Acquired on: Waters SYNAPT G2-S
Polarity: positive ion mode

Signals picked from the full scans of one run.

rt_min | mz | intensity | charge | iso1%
2.34 | 107.085 | 5.0e2 | - | -
2.34 | 238.145 | 4.9e2 | - | -
2.36 | 226.037 | 1.4e3 | - | -
2.36 | 237.148 | 1.2e3 | - | -
2.36 | 255.065 | 8.9e2 | - | -
2.36 | 368.168 | 7.7e2 | - | -
2.36 | 335.100 | 7.7e2 | - | -
2.36 | 231.170 | 7.3e2 | - | -
2.36 | 259.104 | 6.4e2 | - | -
2.36 | 281.051 | 6.4e2 | - | -
2.36 | 655.162 | 5.7e2 | - | -
2.36 | 267.100 | 5.4e2 | - | -
2.36 | 268.154 | 5.2e2 | - | -
2.36 | 156.088 | 5.0e2 | - | -
2.37 | 154.086 | 9.4e2 | - | -
2.37 | 167.070 | 8.9e2 | - | -
2.37 | 257.047 | 6.6e2 | - | -
2.37 | 254.102 | 6.1e2 | - | -
2.37 | 169.098 | 6.1e2 | - | -
2.37 | 218.118 | 6.0e2 | - | -
2.37 | 146.081 | 5.8e2 | - | -
2.37 | 275.078 | 5.3e2 | - | -
2.39 | 206.081 | 2.2e3 | - | -
2.39 | 186.058 | 1.1e3 | - | -
2.39 | 178.025 | 1.0e3 | - | -
2.39 | 228.063 | 9.2e2 | - | -
2.39 | 364.125 | 7.3e2 | - | -
2.39 | 159.019 | 6.0e2 | - | -
2.39 | 190.144 | 5.7e2 | - | -
2.39 | 272.112 | 5.2e2 | - | -
2.41 | 449.106 | 1.9e3 | - | -
2.41 | 394.148 | 1.1e3 | - | -
2.41 | 274.078 | 9.9e2 | - | -
2.43 | 255.134 | 9.5e2 | - | -
2.45 | 160.042 | 8.9e2 | - | -
2.45 | 137.071 | 6.9e2 | - | -
2.45 | 721.216 | 6.6e2 | - | -
2.47 | 282.133 | 1.8e3 | - | -
2.47 | 791.224 | 1.8e3 | - | -
2.47 | 314.091 | 9.8e2 | - | -
2.47 | 791.725 | 7.9e2 | - | -
2.47 | 133.032 | 7.9e2 | - | -
2.47 | 179.117 | 7.7e2 | - | -
2.47 | 300.143 | 7.1e2 | - | -
2.47 | 136.039 | 6.7e2 | - | -
2.47 | 688.197 | 6.3e2 | - | -
2.47 | 802.217 | 5.8e2 | - | -
2.47 | 190.107 | 5.7e2 | - | -
2.47 | 450.109 | 5.3e2 | - | -
2.47 | 731.181 | 5.1e2 | - | -
2.47 | 633.683 | 5.0e2 | - | -
2.47 | 196.998 | 4.9e2 | - | -
2.49 | 611.183 | 2.0e3 | - | -
2.49 | 799.737 | 1.7e3 | 2 | 58
2.49 | 186.076 | 1.2e3 | - | -
2.49 | 253.154 | 9.4e2 | - | -
2.49 | 641.694 | 6.9e2 | 2 | 59
2.49 | 810.203 | 5.9e2 | - | -
2.49 | 218.102 | 4.9e2 | - | -
2.49 | 283.074 | 4.8e2 | - | -
2.51 | 633.180 | 2.6e3 | 1 | 27
2.51 | 125.071 | 9.9e2 | - | -
2.51 | 712.202 | 8.2e2 | - | -
2.51 | 210.113 | 5.1e2 | - | -
2.52 | 720.714 | 1.2e3 | - | -
2.52 | 267.133 | 7.2e2 | - | -
2.52 | 162.091 | 6.9e2 | - | -
2.52 | 792.227 | 5.0e2 | - | -
2.54 | 299.160 | 9.0e2 | - | -
2.54 | 111.092 | 6.6e2 | - | -
2.54 | 167.077 | 6.6e2 | - | -
2.54 | 476.139 | 5.4e2 | - | -
2.56 | 178.089 | 1.7e3 | - | -
2.56 | 239.139 | 1.7e3 | - | -
2.56 | 154.097 | 8.2e2 | - | -
2.56 | 197.129 | 5.9e2 | - | -
2.56 | 223.107 | 5.9e2 | - | -
2.56 | 160.054 | 5.5e2 | - | -
2.56 | 231.140 | 5.4e2 | - | -
2.57 | 172.097 | 1.2e3 | - | -
2.57 | 835.238 | 1.2e3 | 1 | 63
2.57 | 140.107 | 1.0e3 | - | -
2.59 | 686.200 | 2.6e3 | - | -
2.59 | 134.096 | 1.8e3 | 1 | 16
2.59 | 761.218 | 1.6e3 | 1 | 39
2.59 | 230.138 | 1.3e3 | - | -
2.59 | 212.128 | 5.6e2 | - | -
2.59 | 158.096 | 5.5e2 | - | -
2.61 | 355.046 | 1.1e3 | - | -
2.63 | 113.023 | 1.7e3 | - | -
2.63 | 513.092 | 6.1e2 | - | -
2.63 | 145.028 | 5.9e2 | - | -
2.63 | 193.106 | 5.3e2 | - | -
2.64 | 834.237 | 2.3e3 | 1 | 34
2.64 | 126.022 | 1.6e3 | - | -
2.64 | 164.056 | 7.5e2 | - | -
2.64 | 762.211 | 5.8e2 | - | -
2.64 | 238.144 | 5.5e2 | - | -
2.64 | 109.101 | 5.3e2 | - | -
2.66 | 237.123 | 2.6e3 | 1 | 23
2.66 | 139.058 | 1.8e3 | - | -
2.66 | 729.228 | 1.5e3 | 1 | 30
2.66 | 177.054 | 1.2e3 | - | -
2.66 | 146.096 | 8.5e2 | - | -
2.66 | 179.070 | 7.8e2 | - | -
2.66 | 156.065 | 7.1e2 | - | -
2.66 | 164.070 | 6.8e2 | - | -
2.68 | 186.112 | 2.2e3 | - | -
2.68 | 192.102 | 2.1e3 | - | -
2.68 | 251.139 | 2.1e3 | - | -
2.68 | 191.118 | 1.5e3 | - | -
2.68 | 116.046 | 1.4e3 | - | -
2.68 | 219.113 | 1.4e3 | - | -
2.68 | 234.148 | 1.2e3 | - | -
2.68 | 309.144 | 8.7e2 | - | -
2.68 | 128.071 | 7.8e2 | - | -
2.68 | 110.060 | 5.9e2 | - | -
2.68 | 261.123 | 5.3e2 | - | -
2.68 | 101.059 | 4.9e2 | - | -
2.69 | 148.112 | 1.3e3 | - | -
2.69 | 233.128 | 7.2e2 | - | -
2.69 | 755.728 | 5.8e2 | - | -
2.69 | 721.218 | 5.4e2 | - | -
2.69 | 133.032 | 5.4e2 | - | -
2.69 | 121.102 | 5.3e2 | - | -
2.72 | 170.092 | 2.1e3 | - | -
2.72 | 808.250 | 1.8e3 | 2 | 56
2.72 | 244.154 | 6.7e2 | - | -
2.72 | 338.110 | 5.3e2 | - | -
2.72 | 650.706 | 4.8e2 | 2 | 128
2.74 | 729.727 | 9.5e2 | - | -
2.74 | 209.117 | 7.2e2 | - | -
2.74 | 633.187 | 6.9e2 | - | -
2.74 | 191.106 | 6.3e2 | - | -
2.74 | 834.750 | 5.0e2 | - | -
2.74 | 193.122 | 4.7e2 | - | -
2.76 | 183.068 | 5.8e2 | - | -
2.79 | 359.125 | 8.5e2 | - | -
2.79 | 184.096 | 8.5e2 | - | -
2.79 | 147.059 | 6.4e2 | - | -
2.81 | 109.065 | 1.2e3 | - | -
2.81 | 177.127 | 7.7e2 | - | -
2.81 | 485.046 | 6.6e2 | - | -
2.81 | 127.086 | 6.4e2 | - | -
2.83 | 252.159 | 2.1e3 | 1 | 23
2.83 | 416.263 | 6.9e2 | - | -
2.83 | 179.082 | 5.0e2 | - | -
2.83 | 149.132 | 4.7e2 | - | -
2.84 | 135.117 | 5.1e2 | - | -
2.84 | 226.181 | 4.8e2 | - | -
2.86 | 178.053 | 8.5e2 | - | -
2.86 | 175.071 | 6.3e2 | - | -
2.89 | 106.029 | 8.0e2 | - | -
2.89 | 108.044 | 5.6e2 | - | -
2.91 | 834.241 | 1.6e3 | - | -
2.91 | 208.097 | 1.1e3 | - | -
2.91 | 739.567 | 4.9e2 | - | -
2.93 | 135.055 | 2.3e3 | - | -
2.93 | 233.092 | 2.2e3 | 1 | 26
2.93 | 181.061 | 1.8e3 | - | -
2.93 | 551.062 | 9.0e2 | - | -
2.93 | 160.097 | 5.3e2 | - | -
2.95 | 226.144 | 9.5e2 | - | -
2.95 | 821.074 | 6.3e2 | - | -
2.95 | 495.064 | 6.2e2 | - | -
2.95 | 820.403 | 5.0e2 | - | -
2.95 | 500.050 | 4.8e2 | - | -
2.96 | 126.055 | 2.3e3 | - | -
2.96 | 607.058 | 1.8e3 | - | -
2.96 | 605.061 | 1.8e3 | - | -
2.96 | 195.113 | 1.5e3 | - | -
2.96 | 447.051 | 1.3e3 | - | -
2.96 | 339.048 | 9.4e2 | - | -
2.96 | 474.550 | 5.6e2 | - | -
2.96 | 400.269 | 5.1e2 | - | -
2.96 | 420.549 | 4.8e2 | - | -
2.99 | 606.059 | 1.6e3 | - | -
2.99 | 608.056 | 1.3e3 | - | -
2.99 | 442.058 | 1.3e3 | 1 | 32
2.99 | 714.062 | 1.1e3 | - | -
2.99 | 179.040 | 7.8e2 | - | -
2.99 | 716.059 | 7.5e2 | - | -
2.99 | 550.061 | 7.3e2 | - | -
2.99 | 709.071 | 5.8e2 | - | -
2.99 | 505.046 | 4.8e2 | - | -
3.01 | 336.053 | 1.7e3 | - | -
3.01 | 445.054 | 1.5e3 | - | -
3.01 | 503.049 | 1.3e3 | - | -
3.01 | 450.046 | 1.2e3 | - | -
3.01 | 470.557 | 6.8e2 | - | -
3.01 | 823.063 | 5.7e2 | - | -
3.01 | 311.547 | 5.0e2 | - | -
3.03 | 554.055 | 1.3e3 | 1 | 57
3.04 | 448.049 | 2.5e3 | - | -
3.04 | 713.064 | 1.6e3 | - | -
3.04 | 553.056 | 1.4e3 | - | -
3.04 | 660.062 | 7.4e2 | 1 | 32
3.04 | 526.555 | 6.3e2 | - | -
3.04 | 419.551 | 5.0e2 | - | -
3.06 | 391.052 | 1.6e3 | 1 | 19
